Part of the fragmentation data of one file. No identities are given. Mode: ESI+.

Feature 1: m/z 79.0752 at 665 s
strong (>30%): 76.4221

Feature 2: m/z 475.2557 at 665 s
strong (>30%): 208.9958 341.3055
medium (5-30%): 190.9849 233.0318 307.1093 363.1724

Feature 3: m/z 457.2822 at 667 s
strong (>30%): 341.2356 359.2461
medium (5-30%): 323.2245 342.2390 355.2510 397.2615 457.2830
weak (<5%): 360.2494 373.2618 415.2727

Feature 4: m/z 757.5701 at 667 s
strong (>30%): 184.0734
weak (<5%): 86.0965

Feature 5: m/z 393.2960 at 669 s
strong (>30%): 393.2968
weak (<5%): 184.0731 281.1719

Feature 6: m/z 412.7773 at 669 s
strong (>30%): 319.1948 337.2056
medium (5-30%): 86.0965 338.2090 351.2212 403.2985 403.8010
weak (<5%): 320.1990 341.2369 355.2155 360.2209

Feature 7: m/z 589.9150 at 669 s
strong (>30%): 86.0965 343.1946
medium (5-30%): 124.9999 163.0156 181.0262 184.0733 344.1984 361.2051 478.3288
weak (<5%): 95.0857 98.9842 198.9686 211.0646 229.0747 419.2561

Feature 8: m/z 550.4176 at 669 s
strong (>30%): 371.2644
medium (5-30%): 237.1698 362.2591 370.3003 370.8009 371.2980 371.7657 380.2688 399.2956 400.2973 550.4184
weak (<5%): 341.3049 362.7608 391.7764

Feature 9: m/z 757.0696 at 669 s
strong (>30%): 337.2051 478.3292
medium (5-30%): 184.0733 319.1945 479.3325 502.3292
weak (<5%): 86.0965 338.2088 351.2206 355.2155 398.7630

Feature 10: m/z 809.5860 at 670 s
strong (>30%): 184.0731
weak (<5%): 86.0963

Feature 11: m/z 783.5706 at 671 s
strong (>30%): 86.0964 124.9998 184.0732
medium (5-30%): 98.9841
weak (<5%): 87.0998 104.1069 185.0765

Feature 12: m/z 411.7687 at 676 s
strong (>30%): 319.1940 337.2046
medium (5-30%): 86.0964 163.0152 338.2079 339.2204 351.2203
weak (<5%): 124.9998 181.0256 320.1974 341.2356 355.2148 360.2198 403.2982

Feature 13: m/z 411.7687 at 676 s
strong (>30%): 319.1940 337.2046
medium (5-30%): 86.0964 163.0152 338.2079 339.2204 351.2203
weak (<5%): 124.9998 181.0256 320.1974 341.2356 355.2148 360.2198 403.2982

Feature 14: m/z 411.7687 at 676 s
strong (>30%): 319.1940 337.2046
medium (5-30%): 86.0964 163.0152 338.2079 339.2204 351.2203
weak (<5%): 124.9998 181.0256 320.1974 341.2356 355.2148 360.2198 403.2982

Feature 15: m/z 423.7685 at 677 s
strong (>30%): 343.1940
medium (5-30%): 86.0964 344.1975 361.2045 369.2097
weak (<5%): 163.0154

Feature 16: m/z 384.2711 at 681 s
strong (>30%): 375.2661 384.2713
medium (5-30%): 86.0963 198.9676 258.0409 262.2528 319.1938 337.2046 375.7680
weak (<5%): 184.0731 216.9782 240.0303 266.1649

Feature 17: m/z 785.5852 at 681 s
strong (>30%): 86.0965 124.9999 184.0734
medium (5-30%): 87.0998 98.9843 185.0769
weak (<5%): 104.1070

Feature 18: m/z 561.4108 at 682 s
strong (>30%): 561.4118
weak (<5%): 281.1720 283.1871 543.4004 543.4732

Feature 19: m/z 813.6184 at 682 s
strong (>30%): 86.0965 125.0000 184.0735
medium (5-30%): 87.0999 98.9843 185.0769
weak (<5%): 104.1072

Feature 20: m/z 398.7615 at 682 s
strong (>30%): 319.1945 337.2051
medium (5-30%): 86.0965 338.2085
weak (<5%): 313.2057 331.2154 351.2218 355.2155

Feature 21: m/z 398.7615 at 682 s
strong (>30%): 319.1945 337.2051
medium (5-30%): 86.0965 338.2085
weak (<5%): 313.2057 331.2154 351.2218 355.2155

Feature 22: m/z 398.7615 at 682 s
strong (>30%): 319.1945 337.2051
medium (5-30%): 86.0965 338.2085
weak (<5%): 313.2057 331.2154 351.2218 355.2155

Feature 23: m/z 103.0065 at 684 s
strong (>30%): 88.9910 90.0598 91.9731

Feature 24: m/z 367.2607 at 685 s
strong (>30%): 78.7461 95.0857 137.7952 140.7665 151.5827 159.3405 172.9379 210.5285 218.2387 220.6826 228.6433 240.4850

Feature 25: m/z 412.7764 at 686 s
strong (>30%): 319.1939 337.2046
medium (5-30%): 86.0963 320.1977 338.2081 341.2367 351.2194 355.2155
weak (<5%): 339.2206 360.2202

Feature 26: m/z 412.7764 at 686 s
strong (>30%): 319.1939 337.2046
medium (5-30%): 86.0963 320.1977 338.2081 341.2367 351.2194 355.2155
weak (<5%): 339.2206 360.2202

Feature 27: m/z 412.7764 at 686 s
strong (>30%): 319.1939 337.2046
medium (5-30%): 86.0963 320.1977 338.2081 341.2367 351.2194 355.2155
weak (<5%): 339.2206 360.2202

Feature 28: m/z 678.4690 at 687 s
strong (>30%): 184.0732

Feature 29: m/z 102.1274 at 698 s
strong (>30%): 102.1276
medium (5-30%): 102.0912

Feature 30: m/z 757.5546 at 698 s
strong (>30%): 184.0730
weak (<5%): 86.0963
